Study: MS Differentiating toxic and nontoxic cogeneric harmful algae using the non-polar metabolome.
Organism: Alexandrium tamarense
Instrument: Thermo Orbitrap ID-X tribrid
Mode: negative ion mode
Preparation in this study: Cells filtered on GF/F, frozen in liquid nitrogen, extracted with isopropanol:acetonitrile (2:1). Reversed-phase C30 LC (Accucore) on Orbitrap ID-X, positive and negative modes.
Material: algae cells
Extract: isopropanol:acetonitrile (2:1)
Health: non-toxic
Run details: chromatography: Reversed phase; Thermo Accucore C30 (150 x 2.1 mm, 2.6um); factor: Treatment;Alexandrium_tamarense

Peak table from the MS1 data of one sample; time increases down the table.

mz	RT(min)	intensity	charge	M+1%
436.202	0.82	2.8e5	-	-
443.148	0.82	2.7e5	-	-
422.187	0.82	2.7e5	-	-
489.229	0.82	2.7e5	-	-
363.145	0.82	2.5e5	-	-
307.096	0.82	2.4e5	-	-
257.945	0.82	2.2e5	-	-
457.164	0.82	2.2e5	-	-
241.917	0.82	2.2e5	-	-
381.160	0.82	2.1e5	-	-
381.113	0.82	2.0e5	-	-
293.080	0.82	2.0e5	-	-
531.256	0.82	2.0e5	-	-
542.256	0.82	2.0e5	-	-
498.339	0.82	1.9e5	-	-
439.153	0.82	1.8e5	-	-
335.127	0.82	1.7e5	-	-
331.095	0.82	1.7e5	-	-
375.121	0.82	1.7e5	-	-
365.101	0.82	1.7e5	-	-
595.281	0.82	1.7e5	-	-
434.187	0.82	1.6e5	-	-
281.103	0.82	1.5e5	-	-
435.099	0.82	1.5e5	-	-
349.142	0.82	1.4e5	-	-
432.142	0.82	1.4e5	-	-
379.140	0.82	1.4e5	-	-
409.127	0.82	1.3e5	-	-
291.065	0.82	1.3e5	-	-
197.082	0.82	1.3e5	-	-
367.116	0.82	1.2e5	-	-
485.159	0.82	1.2e5	-	-
293.029	0.82	1.2e5	-	-
351.121	0.82	1.2e5	-	-
361.178	0.82	1.2e5	-	-
408.143	0.82	1.1e5	-	-
515.207	0.82	1.0e5	-	-
371.127	0.83	5.4e5	-	-
379.116	0.83	5.1e5	-	-
517.186	0.83	4.4e5	-	-
471.180	0.83	4.2e5	1	33
330.149	0.83	2.9e5	-	-
525.168	0.83	2.9e5	-	-
433.164	0.83	2.8e5	-	-
467.160	0.83	2.8e5	-	-
520.151	0.83	2.7e5	-	-
393.123	0.83	2.5e5	-	-
313.130	0.83	2.4e5	-	-
383.175	0.83	2.4e5	-	-
399.122	0.83	2.4e5	-	-
373.124	0.83	2.3e5	-	-
949.671	0.83	2.3e5	1	53
393.155	0.83	2.2e5	-	-
415.138	0.83	2.2e5	-	-
403.117	0.83	2.2e5	-	-
407.111	0.83	2.2e5	-	-
441.132	0.83	2.2e5	-	-
192.067	0.83	2.2e5	-	-
328.133	0.83	2.0e5	-	-
307.119	0.83	2.0e5	-	-
329.012	0.83	1.9e5	-	-
367.140	0.83	1.8e5	-	-
760.363	0.83	1.6e5	-	-
775.355	0.83	1.6e5	-	-
365.137	0.83	1.5e5	-	-
505.186	0.83	1.5e5	-	-
413.137	0.83	1.5e5	-	-
331.115	0.83	1.4e5	-	-
459.143	0.83	1.3e5	-	-
157.863	0.83	1.3e5	-	-
471.243	0.83	1.3e5	-	-
179.056	0.83	1.3e5	-	-
449.159	0.83	1.3e5	-	-
455.148	0.83	1.2e5	-	-
315.100	0.83	1.0e5	-	-
265.109	0.84	5.7e5	-	-
423.143	0.84	5.3e5	1	24
373.142	0.84	4.3e5	-	-
343.139	0.84	3.3e5	-	-
393.132	0.84	2.9e5	-	-
287.114	0.84	2.8e5	-	-
253.109	0.84	2.3e5	-	-
187.098	0.84	2.1e5	-	-
485.177	0.84	2.1e5	-	-
377.137	0.84	1.9e5	-	-
481.209	0.84	1.9e5	-	-
537.168	0.84	1.9e5	-	-
331.009	0.84	1.8e5	-	-
417.132	0.84	1.8e5	-	-
333.111	0.84	1.7e5	-	-
437.114	0.84	1.6e5	-	-
405.088	0.84	1.6e5	-	-
527.165	0.84	1.5e5	-	-
391.117	0.84	1.5e5	-	-
361.106	0.84	1.5e5	-	-
473.159	0.84	1.4e5	-	-
423.098	0.84	1.3e5	-	-
377.173	0.84	1.1e5	-	-
401.174	0.84	1.1e5	-	-
247.065	0.84	1.1e5	-	-
459.111	0.84	1.1e5	-	-
439.111	0.84	1.1e5	-	-
155.865	0.85	6.2e5	-	-
311.150	0.85	5.1e5	-	-
747.315	0.85	4.1e5	1	63
335.150	0.85	3.5e5	-	-
466.186	0.85	3.4e5	-	-
485.196	0.85	3.2e5	-	-
363.121	0.85	2.9e5	-	-
445.164	0.85	2.7e5	-	-
604.334	0.85	2.7e5	-	-
355.140	0.85	2.4e5	-	-
429.169	0.85	2.4e5	-	-
519.157	0.85	2.2e5	-	-
499.175	0.85	2.1e5	-	-
407.148	0.85	2.1e5	-	-
387.121	0.85	2.1e5	-	-
355.131	0.85	2.0e5	-	-
406.127	0.85	2.0e5	-	-
349.106	0.85	1.7e5	-	-
369.111	0.85	1.7e5	-	-
413.174	0.85	1.7e5	-	-
469.201	0.85	1.6e5	-	-
727.334	0.85	1.6e5	-	-
461.159	0.85	1.4e5	-	-
543.157	0.85	1.4e5	-	-
343.131	0.85	1.3e5	-	-
603.265	0.85	1.2e5	-	-
487.212	0.85	1.2e5	-	-
451.130	0.85	1.1e5	-	-
389.161	0.85	1.0e5	-	-
437.159	0.85	1.0e5	-	-
731.320	0.86	5.1e5	1	46
403.153	0.86	4.4e5	-	-
381.132	0.86	3.8e5	-	-
501.190	0.86	3.5e5	-	-
759.360	0.86	2.9e5	-	-
351.145	0.86	2.7e5	-	-
407.103	0.86	2.6e5	-	-
595.260	0.86	2.5e5	-	-
353.160	0.86	2.5e5	-	-
419.148	0.86	2.5e5	-	-
279.124	0.86	2.4e5	-	-
347.126	0.86	2.3e5	-	-
375.181	0.86	2.2e5	-	-
569.192	0.86	2.1e5	-	-
521.154	0.86	2.0e5	-	-
383.171	0.86	2.0e5	-	-
357.147	0.86	2.0e5	-	-
447.143	0.86	1.9e5	-	-
375.158	0.86	1.8e5	-	-
320.099	0.86	1.8e5	-	-
459.180	0.86	1.7e5	-	-
543.134	0.86	1.7e5	-	-
439.130	0.86	1.6e5	-	-
425.159	0.86	1.6e5	-	-
503.206	0.86	1.6e5	-	-
333.134	0.86	1.5e5	-	-
407.171	0.86	1.5e5	-	-
409.100	0.86	1.4e5	-	-
291.101	0.86	1.3e5	-	-
372.130	0.86	1.3e5	-	-
435.166	0.86	1.3e5	-	-
389.174	0.86	1.2e5	-	-
409.119	0.86	1.2e5	-	-
345.111	0.86	1.2e5	-	-
433.200	0.86	1.2e5	-	-
433.187	0.86	1.1e5	-	-
465.154	0.86	1.1e5	-	-
483.180	0.87	4.5e5	1	38
387.158	0.87	3.8e5	-	-
361.142	0.87	3.1e5	-	-
445.163	0.87	2.8e5	-	-
283.119	0.87	2.7e5	-	-
370.151	0.87	2.7e5	-	-
381.155	0.87	2.5e5	-	-
385.142	0.87	2.4e5	-	-
483.149	0.87	2.3e5	-	-
339.145	0.87	2.3e5	-	-
401.137	0.87	2.1e5	-	-
777.326	0.87	2.0e5	1	60
441.169	0.87	2.0e5	-	-
493.209	0.87	2.0e5	-	-
377.160	0.87	1.9e5	-	-
405.169	0.87	1.9e5	-	-
455.185	0.87	1.9e5	-	-
435.143	0.87	1.8e5	-	-
301.085	0.87	1.7e5	-	-
341.160	0.87	1.7e5	-	-
767.297	0.87	1.7e5	-	-
783.292	0.87	1.6e5	-	-
417.169	0.87	1.6e5	-	-
451.198	0.87	1.5e5	-	-
235.098	0.87	1.4e5	-	-
239.093	0.87	1.3e5	-	-
305.945	0.87	1.2e5	-	-
219.846	0.87	1.2e5	-	-
432.161	0.87	1.2e5	-	-
178.051	0.87	1.2e5	-	-
399.158	0.87	1.1e5	-	-
757.344	0.87	5.9e5	1	37
385.152	0.87	5.6e5	1	29
209.085	0.87	4.2e5	-	-
321.092	0.87	4.0e5	-	-
229.091	0.87	3.6e5	-	-
243.124	0.87	3.2e5	-	-
195.103	0.87	2.6e5	-	-
425.174	0.87	2.4e5	-	-
241.759	0.87	2.3e5	-	-
221.119	0.87	2.3e5	-	-
533.217	0.87	2.2e5	-	-
493.186	0.87	2.1e5	-	-
773.339	0.87	2.1e5	-	-
481.140	0.87	2.0e5	-	-
353.137	0.87	1.9e5	-	-
793.321	0.87	1.9e5	-	-
267.124	0.87	1.8e5	-	-
491.162	0.87	1.8e5	-	-
259.817	0.87	1.7e5	-	-
725.509	0.87	1.6e5	-	-
545.131	0.87	1.6e5	-	-
241.108	0.87	1.6e5	-	-
347.150	0.87	1.6e5	-	-
405.150	0.87	1.5e5	-	-
475.175	0.87	1.4e5	-	-
409.164	0.87	1.3e5	-	-
463.211	0.87	1.2e5	-	-
305.140	0.87	1.0e5	-	-
326.088	0.87	1.0e5	-	-
411.166	0.87	1.0e5	-	-
259.119	0.88	6.5e5	-	-
207.837	0.88	4.5e5	-	-
337.166	0.88	3.5e5	-	-
535.152	0.88	2.6e5	-	-
273.125	0.88	2.5e5	-	-
421.164	0.88	2.4e5	-	-
361.165	0.88	2.3e5	-	-
237.114	0.88	2.2e5	-	-
291.124	0.88	2.1e5	-	-
537.149	0.88	2.1e5	-	-
371.171	0.88	1.8e5	-	-
311.114	0.88	1.8e5	-	-
338.125	0.88	1.8e5	-	-
395.127	0.88	1.7e5	-	-
443.185	0.88	1.6e5	-	-
284.134	0.88	1.6e5	-	-
473.195	0.88	1.5e5	-	-
299.150	0.88	1.5e5	-	-
417.150	0.88	1.5e5	-	-
463.175	0.88	1.5e5	-	-
779.305	0.88	1.5e5	-	-
421.187	0.88	1.5e5	-	-
391.176	0.88	1.4e5	-	-
271.109	0.88	1.4e5	-	-
743.329	0.88	1.4e5	-	-
725.317	0.88	1.4e5	-	-
477.190	0.88	1.3e5	-	-
509.165	0.88	1.3e5	-	-
211.098	0.88	1.3e5	-	-
393.192	0.88	1.3e5	-	-
355.176	0.88	1.3e5	-	-
479.229	0.88	1.3e5	-	-
271.119	0.88	1.3e5	-	-
359.163	0.88	1.3e5	-	-
199.098	0.88	1.2e5	-	-
434.159	0.88	1.1e5	-	-
449.182	0.88	1.1e5	-	-
423.166	0.88	1.1e5	-	-
345.155	0.88	1.0e5	-	-
205.840	0.89	5.3e5	-	-
415.153	0.89	4.6e5	-	-
431.158	0.89	4.6e5	-	-
239.761	0.89	4.3e5	-	-
497.335	0.89	4.1e5	-	-
431.148	0.89	3.5e5	-	-
579.221	0.89	3.2e5	1	45
365.160	0.89	2.8e5	-	-
367.176	0.89	2.2e5	-	-
405.156	0.89	1.8e5	-	-
771.360	0.89	1.7e5	-	-
1512.971	0.89	1.7e5	1	96
727.285	0.89	1.6e5	-	-
439.198	0.89	1.5e5	-	-
409.187	0.89	1.5e5	-	-
154.869	0.89	1.5e5	-	-
357.155	0.89	1.5e5	-	-
225.113	0.89	1.5e5	-	-
329.124	0.89	1.4e5	-	-
277.109	0.89	1.3e5	-	-
709.453	0.89	1.2e5	-	-
421.144	0.89	1.2e5	-	-
303.091	0.89	1.2e5	-	-
467.229	0.89	1.2e5	-	-
249.114	0.89	1.2e5	-	-
221.843	0.89	1.1e5	-	-
359.150	0.90	6.3e5	1	23
257.820	0.90	4.2e5	-	-
255.823	0.90	4.1e5	-	-
203.799	0.90	3.5e5	-	-
431.172	0.90	3.4e5	-	-
241.758	0.90	3.2e5	-	-
243.756	0.90	3.2e5	-	-
467.154	0.90	2.8e5	-	-
158.846	0.90	2.6e5	-	-
293.140	0.90	2.4e5	-	-
435.203	0.90	2.0e5	-	-
213.113	0.90	1.8e5	-	-
397.111	0.90	1.7e5	-	-
379.176	0.90	1.7e5	-	-
297.870	0.90	1.7e5	-	-
353.125	0.90	1.5e5	-	-
789.334	0.90	1.4e5	-	-
277.112	0.90	1.4e5	-	-
251.129	0.90	1.4e5	-	-
577.242	0.90	1.3e5	-	-
321.134	0.90	1.3e5	-	-
246.960	0.90	1.3e5	-	-
281.140	0.90	1.3e5	-	-
265.145	0.90	1.1e5	-	-
1171.714	0.90	1.1e5	-	-
469.977	0.90	1.1e5	-	-
457.200	0.90	1.1e5	-	-
339.181	0.90	1.1e5	-	-
242.177	0.91	5.4e5	-	-
223.098	0.91	2.8e5	-	-
415.161	0.91	2.4e5	-	-
397.187	0.91	2.3e5	-	-
209.834	0.91	2.1e5	-	-
321.171	0.91	2.0e5	-	-
423.203	0.91	1.6e5	-	-
255.124	0.91	1.5e5	-	-
695.344	0.91	1.5e5	-	-
301.120	0.91	1.5e5	-	-
335.114	0.91	1.4e5	-	-
453.190	0.91	1.4e5	-	-
325.202	0.91	1.3e5	-	-
337.129	0.91	1.2e5	-	-
331.122	0.91	1.2e5	-	-
715.443	0.91	1.2e5	-	-
543.207	0.91	1.1e5	-	-
1522.999	0.92	3.2e5	1	106
733.329	0.92	2.9e5	1	43
323.150	0.92	2.5e5	-	-
405.192	0.92	2.3e5	-	-
173.435	0.92	2.3e5	-	-
423.185	0.92	2.2e5	-	-
416.156	0.92	2.0e5	-	-
169.087	0.92	2.0e5	-	-
751.339	0.92	1.9e5	-	-
773.376	0.92	1.9e5	-	-
419.208	0.92	1.8e5	-	-
287.104	0.92	1.6e5	-	-
317.139	0.92	1.5e5	-	-
715.325	0.92	1.4e5	-	-
349.165	0.92	1.3e5	-	-
167.834	0.92	1.3e5	-	-
275.129	0.92	1.1e5	-	-
205.087	0.92	1.1e5	-	-
412.967	0.92	1.1e5	-	-
475.219	0.93	3.1e5	-	-
163.840	0.93	2.7e5	-	-
319.155	0.93	2.6e5	-	-
561.247	0.93	1.8e5	-	-
307.122	0.93	1.7e5	-	-
395.171	0.93	1.7e5	-	-
331.155	0.93	1.6e5	-	-
693.328	0.93	1.6e5	-	-
413.182	0.93	1.5e5	-	-
227.129	0.93	1.4e5	-	-
295.155	0.93	1.4e5	-	-
740.337	0.93	1.3e5	-	-
307.155	0.93	1.2e5	-	-
369.192	0.93	1.1e5	-	-
179.071	0.93	1.0e5	-	-
455.193	0.93	1.0e5	-	-
461.109	0.93	9.8e4	-	-
377.124	0.93	9.8e4	-	-
735.345	0.94	3.1e5	1	40
677.333	0.94	2.6e5	-	-
165.837	0.94	2.5e5	-	-
569.260	0.94	2.3e5	-	-
663.354	0.94	2.1e5	1	44
288.937	0.94	2.0e5	-	-
572.279	0.94	1.8e5	-	-
389.197	0.94	1.6e5	-	-
273.081	0.94	1.5e5	-	-
441.177	0.94	1.5e5	-	-
465.214	0.94	1.5e5	-	-
383.153	0.94	1.3e5	-	-
233.119	0.94	1.1e5	-	-
447.135	0.94	1.0e5	-	-
398.182	0.95	2.0e5	-	-
510.110	0.95	1.6e5	-	-
381.192	0.95	1.5e5	-	-
1017.507	0.95	1.5e5	-	-
717.169	0.95	1.3e5	1	62
407.163	0.95	1.2e5	-	-
371.186	0.95	1.2e5	-	-
461.151	0.95	1.0e5	-	-
407.208	0.95	1.0e5	-	-
